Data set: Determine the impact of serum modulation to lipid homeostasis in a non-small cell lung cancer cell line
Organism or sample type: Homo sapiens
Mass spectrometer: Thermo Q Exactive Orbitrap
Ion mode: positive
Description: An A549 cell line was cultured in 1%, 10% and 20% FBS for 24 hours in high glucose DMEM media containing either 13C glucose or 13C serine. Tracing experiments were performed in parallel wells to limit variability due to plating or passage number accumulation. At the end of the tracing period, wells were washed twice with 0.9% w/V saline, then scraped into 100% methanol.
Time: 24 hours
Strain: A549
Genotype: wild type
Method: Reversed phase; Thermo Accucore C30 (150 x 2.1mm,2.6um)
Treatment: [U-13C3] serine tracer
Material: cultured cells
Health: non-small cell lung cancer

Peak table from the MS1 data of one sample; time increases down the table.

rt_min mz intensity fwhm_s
24.43 973.761 4.3e5 14
24.43 1000.781 1.5e5 13
24.43 372.319 1.3e5 304
24.43 982.863 1.1e5 15
24.43 894.761 9.7e4 3
24.43 596.290 9.4e4 6
24.43 446.119 9.2e4 27
24.45 943.843 1.5e5 18
24.45 283.169 9.2e4 16
24.47 905.755 6.6e5 7
24.47 776.231 2.3e5 126
24.47 921.730 2.0e5 6
24.47 496.275 1.4e5 113
24.47 686.181 1.2e5 7
24.47 539.521 1.1e5 17
24.47 662.586 1.1e5 5
24.48 934.821 2.6e5 9
24.48 299.079 1.1e5 11
24.48 595.164 9.8e4 5
24.49 966.733 1.7e5 7
24.49 972.248 1.7e5 33
24.49 764.573 1.6e5 15
24.49 949.747 1.6e5 9
24.49 918.826 1.6e5 10
24.49 530.311 1.5e5 39
24.49 588.353 1.3e5 151
24.49 398.150 1.2e5 26
24.49 762.411 3.5e5 23
24.49 960.893 3.1e5 6
24.49 939.714 2.6e5 7
24.49 384.295 2.6e5 921
24.49 249.133 2.1e5 256
24.49 1015.849 1.6e5 5
24.49 908.234 1.5e5 23
24.49 512.378 1.3e5 77
24.49 906.672 1.3e5 24
24.49 926.268 1.3e5 8
24.49 925.269 1.1e5 27
24.49 596.290 1.0e5 3
24.50 1007.873 2.8e5 17
24.50 324.201 2.5e5 966
24.50 850.252 2.1e5 17
24.50 588.316 1.5e5 107
24.50 1132.312 1.3e5 18
24.50 532.438 1.2e5 39
24.50 324.237 1.2e5 20
24.50 848.516 1.1e5 11
24.50 832.775 9.7e4 5
24.51 622.306 8.1e5 965
24.51 303.143 3.7e5 840
24.51 572.326 2.7e5 103
24.51 703.213 2.4e5 184
24.51 848.630 1.9e5 24
24.51 984.836 1.9e5 6
24.51 932.860 1.7e5 14
24.51 596.222 1.6e5 28
24.51 836.238 1.4e5 23
24.51 694.327 1.3e5 105
24.51 984.272 1.3e5 6
24.51 630.621 1.2e5 8
24.51 804.488 1.2e5 50
24.51 556.297 1.2e5 61
24.51 369.428 9.8e4 63
24.51 631.192 9.3e4 22
24.52 616.463 6.9e5 1082
24.52 551.270 5.3e5 969
24.52 1350.869 3.5e5 6
24.52 415.127 3.1e5 849
24.52 730.582 3.0e5 7
24.52 266.159 2.9e5 915
24.52 940.718 2.4e5 10
24.52 909.258 2.3e5 20
24.52 556.172 2.2e5 567
24.52 468.389 1.6e5 34
24.52 572.306 1.3e5 21
24.52 615.449 1.2e5 13
24.52 330.209 1.1e5 12
24.52 520.394 1.1e5 10
24.52 584.291 1.0e5 11
24.52 240.232 9.5e4 85
24.53 790.588 3.3e5 147
24.53 575.501 2.2e5 11
24.53 712.338 2.1e5 34
24.53 730.530 1.6e5 107
24.53 960.835 1.6e5 7
24.53 610.595 1.2e5 68
24.54 500.379 7.0e5 983
24.54 628.194 6.3e5 899
24.54 623.310 3.1e5 173
24.54 612.163 2.0e5 38
24.54 924.269 1.7e5 21
24.54 360.362 1.2e5 636
24.54 1378.324 1.2e5 12
24.54 425.310 1.2e5 21
24.54 484.348 1.2e5 46
24.55 464.212 5.5e5 954
24.55 463.130 3.1e5 908
24.55 1350.371 2.4e5 11
24.55 913.696 1.9e5 9
24.55 454.337 1.8e5 687
24.55 522.203 1.4e5 68
24.55 394.196 1.4e5 351
24.55 621.598 1.2e5 513
24.55 852.248 1.1e5 20
24.55 874.719 1.1e5 6
24.56 556.405 3.5e5 868
24.56 913.760 2.2e5 8
24.56 762.216 1.9e5 22
24.56 994.870 1.6e5 16
24.56 935.881 1.5e5 9
24.56 892.540 1.4e5 15
24.56 550.490 1.3e5 10
24.56 629.549 1.3e5 13
24.56 849.634 1.2e5 9
24.56 998.287 1.1e5 9
24.56 760.462 1.1e5 27
24.57 571.303 6.5e5 981
24.57 515.289 5.5e5 981
24.57 716.617 5.0e5 7
24.57 605.550 3.9e5 11
24.57 1057.898 3.8e5 15
24.57 829.801 3.7e5 6
24.57 629.194 3.5e5 871
24.57 525.274 2.4e5 825
24.57 777.232 1.9e5 87
24.57 630.331 1.8e5 44
24.57 698.359 1.8e5 22
24.57 344.224 1.5e5 59
24.57 553.508 1.5e5 8
24.57 670.240 1.3e5 11
24.57 989.832 1.2e5 6
24.57 896.295 1.1e5 20
24.58 888.443 1.5e5 23
24.58 1314.311 1.4e5 3
24.58 763.414 1.3e5 13
24.58 636.570 1.3e5 9
24.58 1228.297 1.1e5 6
24.59 938.816 5.0e5 7
24.59 856.774 2.7e5 4
24.59 934.878 2.2e5 7
24.59 367.269 1.5e5 335
24.59 576.504 1.2e5 5
24.59 788.572 1.1e5 29
24.59 1281.349 1.1e5 6
24.60 1031.881 8.3e5 16
24.60 1056.893 5.1e5 14
24.60 549.487 3.4e5 9
24.60 830.802 1.9e5 7
24.60 1007.881 1.5e5 6
24.60 591.225 1.4e5 20
24.60 289.058 9.9e4 49
24.61 999.776 2.2e5 9
24.62 552.506 7.8e5 9
24.62 993.866 2.8e5 25
24.62 523.471 2.1e5 7
24.62 538.145 1.6e5 125
24.62 537.524 1.1e5 3
24.62 999.288 1.0e5 5
24.63 845.700 5.6e5 7
24.63 887.744 2.2e5 8
24.64 382.279 2.4e5 908
24.64 858.787 1.2e5 7
24.65 957.859 1.5e5 5
24.65 499.366 1.1e5 21
24.66 579.534 4.0e5 10
24.66 1387.879 2.8e5 7
24.66 372.100 2.4e5 790
24.66 549.416 1.1e5 3
24.67 992.863 4.4e5 23
24.67 714.617 2.8e5 9
24.68 1019.881 1.2e5 18
24.69 832.776 1.3e5 8
24.70 693.557 6.6e5 8
24.70 1082.909 1.6e5 10
24.70 709.530 1.4e5 8
24.71 1018.878 1.8e5 20
24.71 481.156 1.4e5 121
24.71 716.634 9.3e4 5
24.73 947.747 9.1e4 4
24.77 949.762 2.8e5 8
24.78 1010.821 9.3e4 11
24.80 337.074 1.1e5 36
24.80 844.744 1.1e5 6
24.81 921.788 2.5e5 10
24.81 950.765 1.7e5 9
24.83 843.741 1.7e5 9
24.83 915.778 1.5e5 8
24.84 630.332 1.5e5 4
24.86 862.786 1.0e5 7
24.86 916.783 9.9e4 6
24.88 911.746 1.8e5 9
24.88 946.874 1.5e5 8
24.89 1164.287 9.5e4 19
24.90 376.395 5.5e5 6
24.90 944.855 1.1e5 6
24.90 919.849 1.1e5 8
24.90 624.569 9.7e4 6
24.91 619.615 6.5e5 8
24.91 889.762 1.4e5 8
24.91 650.586 1.4e5 6
24.91 925.270 9.4e4 30
24.91 365.105 9.3e4 39
24.92 1316.197 5.3e5 6
24.92 858.790 2.7e5 8
24.92 591.533 2.2e5 6
24.92 1377.064 1.1e5 8
24.92 869.832 1.0e5 6
24.92 287.273 9.7e4 5
24.92 852.248 9.4e4 12
24.93 983.802 2.0e5 10
24.93 1321.152 1.5e5 4
24.93 243.210 1.1e5 6
24.93 816.686 9.4e4 7
24.94 697.591 3.2e5 6
24.94 885.729 1.4e5 9
24.94 257.226 1.2e5 7
24.94 1075.821 1.2e5 8
24.94 728.633 1.0e5 6
24.94 516.292 1.0e5 39
24.95 869.756 7.5e5 9
24.95 975.776 2.3e5 9
24.95 777.530 1.6e5 7
24.95 1034.928 1.3e5 5
24.95 1378.064 1.2e5 8
24.95 259.242 9.5e4 6
24.96 959.803 7.7e5 10
24.97 737.554 1.8e5 5
24.98 834.791 6.7e5 17
24.99 839.747 1.3e5 16
24.99 563.542 1.0e5 12
25.00 936.838 2.4e5 9
25.01 957.788 2.0e5 6
25.01 565.519 9.4e4 9
25.01 702.618 1.4e5 8
25.02 843.741 2.8e5 8
25.03 813.731 1.4e5 13
25.04 313.179 9.4e4 42
25.05 808.776 7.3e5 13
25.05 861.811 1.4e5 17
25.05 535.510 1.0e5 11
25.05 299.164 9.1e4 38
25.08 860.807 2.2e5 16
25.10 782.760 4.4e5 7
25.11 311.164 1.1e5 39
25.11 1001.793 9.3e4 28
25.12 969.866 3.3e5 26
25.12 985.818 3.1e5 30
25.12 283.169 1.0e5 37
25.13 537.525 1.1e5 10
25.14 1250.301 9.3e4 31
25.15 968.863 4.2e5 26
25.17 943.851 8.2e5 10
25.17 551.483 1.2e5 39
25.19 947.803 1.3e5 9
25.20 951.777 2.4e5 10
25.21 1011.834 2.0e5 16
25.21 854.807 1.4e5 6
25.23 554.176 7.6e5 917
25.23 1058.910 3.2e5 25
25.23 994.878 2.9e5 18
25.23 669.558 2.4e5 9
25.23 631.565 2.2e5 10
25.23 1018.877 1.9e5 10
25.23 993.864 1.1e5 11
25.23 482.153 9.7e4 38
25.23 557.409 9.2e4 111
25.23 299.079 9.1e4 18
25.24 630.331 1.7e5 76
25.24 945.858 1.4e5 12
25.24 928.770 1.0e5 5
25.25 639.590 1.2e5 17
25.25 921.788 1.1e5 5
25.25 1186.285 9.2e4 3
25.26 1033.897 6.8e5 20
25.26 933.861 6.0e5 15
25.26 933.786 2.0e5 8
25.26 992.863 1.3e5 14
25.27 397.237 1.0e5 44
25.27 967.746 9.3e4 9
25.28 603.534 4.0e5 8
25.28 638.586 2.8e5 9
25.28 908.234 1.5e5 25
25.28 988.925 1.2e5 6
25.28 804.488 1.0e5 47
25.29 836.237 1.1e5 130
25.29 607.555 9.1e4 7
25.30 538.509 1.0e5 46
25.30 936.565 9.7e4 4
25.30 999.289 9.7e4 13
25.31 848.806 1.7e5 9
25.31 465.216 1.3e5 657
25.31 968.748 1.2e5 9
25.31 304.248 9.7e4 42
25.31 600.467 1.3e5 34
25.31 1084.924 1.3e5 18
25.31 852.248 1.1e5 16
25.31 1337.185 9.6e4 4
25.32 718.649 3.0e5 4
25.32 995.882 2.2e5 17
25.32 851.252 1.2e5 61
25.32 906.671 1.1e5 12
25.32 746.520 1.1e5 39
25.32 460.275 1.0e5 47
25.32 425.311 9.3e4 76
25.33 728.633 2.9e5 7
25.33 673.591 2.0e5 6
25.33 1368.155 1.7e5 6
25.33 1378.326 1.1e5 64
25.33 391.284 1.0e5 25
25.33 578.436 1.0e5 11
25.34 962.911 1.6e5 7
25.34 941.732 1.4e5 9
25.34 549.416 1.0e5 33
25.35 711.546 4.7e5 8
25.35 578.522 3.3e5 7
25.35 919.843 1.8e5 7
25.35 1085.929 1.3e5 16
25.35 788.573 1.0e5 56
25.35 910.255 1.0e5 5
25.36 482.153 1.0e5 90
25.36 1058.293 1.0e5 17
25.37 936.835 2.9e5 8
25.37 764.573 9.9e4 14
25.38 912.834 3.6e5 10
25.38 942.733 1.2e5 8
25.38 849.634 1.1e5 14
25.38 257.226 1.0e5 5
25.38 615.450 1.0e5 210
25.38 984.274 9.8e4 29
25.38 542.391 9.2e4 42
25.39 355.069 6.5e5 962
25.39 823.793 1.2e5 8
25.39 1394.171 1.2e5 4
25.39 631.193 9.1e4 41
25.40 705.211 9.2e4 11
25.41 998.287 9.9e4 16
25.42 551.503 5.4e5 7
25.42 873.730 5.3e5 7
25.42 760.463 1.1e5 46
25.42 538.287 9.4e4 21
25.43 737.563 5.3e5 7
25.43 338.253 3.0e5 969
25.43 822.789 2.0e5 8
25.43 373.098 1.9e5 861
25.43 856.813 1.6e5 7
25.43 988.839 9.3e4 25
25.44 886.821 3.8e5 8
25.44 745.668 2.0e5 8
25.44 985.818 1.0e5 6
25.44 652.603 9.1e4 10
25.45 915.778 1.4e5 6
25.49 1020.893 1.5e5 24
25.52 834.790 1.2e5 9
25.54 994.879 1.4e5 14
25.55 987.834 1.4e5 34
25.56 977.790 9.2e4 10
25.57 763.578 3.9e5 7
25.57 770.680 2.8e5 7
25.57 961.820 2.7e5 17
25.58 944.864 6.6e5 18
25.59 1037.850 1.5e5 11
25.60 866.817 7.0e5 9
25.60 692.634 5.3e5 8
25.60 697.590 1.3e5 7
25.63 1011.836 1.2e5 8
25.64 920.856 4.0e5 11
25.64 923.804 2.2e5 10
25.65 888.837 1.1e5 16
25.67 921.859 1.0e5 12
25.68 938.853 2.0e5 11
25.69 678.619 4.1e5 8
25.70 704.634 1.7e5 8
25.70 626.588 1.1e5 6
25.71 939.857 1.2e5 10
25.72 867.778 2.3e5 8
25.73 589.555 1.4e5 8
25.74 897.788 3.0e5 8
25.75 912.838 5.7e5 6
25.75 971.883 1.8e5 25
25.75 886.823 1.7e5 7
25.75 985.889 1.0e5 28
25.76 640.696 1.1e5 24
25.78 970.879 2.3e5 28
25.79 652.602 2.9e5 7
25.80 563.541 4.2e5 8
25.80 1277.259 2.0e5 5
25.80 731.653 9.8e4 12
25.81 997.898 1.0e5 28
25.82 1275.170 1.5e5 6
25.83 841.761 3.6e5 9
25.83 668.635 1.3e5 3
25.83 871.772 1.2e5 6
25.84 980.864 4.9e5 8
25.85 1268.126 4.0e5 6
25.85 661.532 1.3e5 7
25.85 719.654 9.2e4 7
25.88 1039.865 1.1e5 21
25.89 371.358 3.6e5 21
25.89 996.895 1.6e5 25
25.89 503.107 9.2e4 29
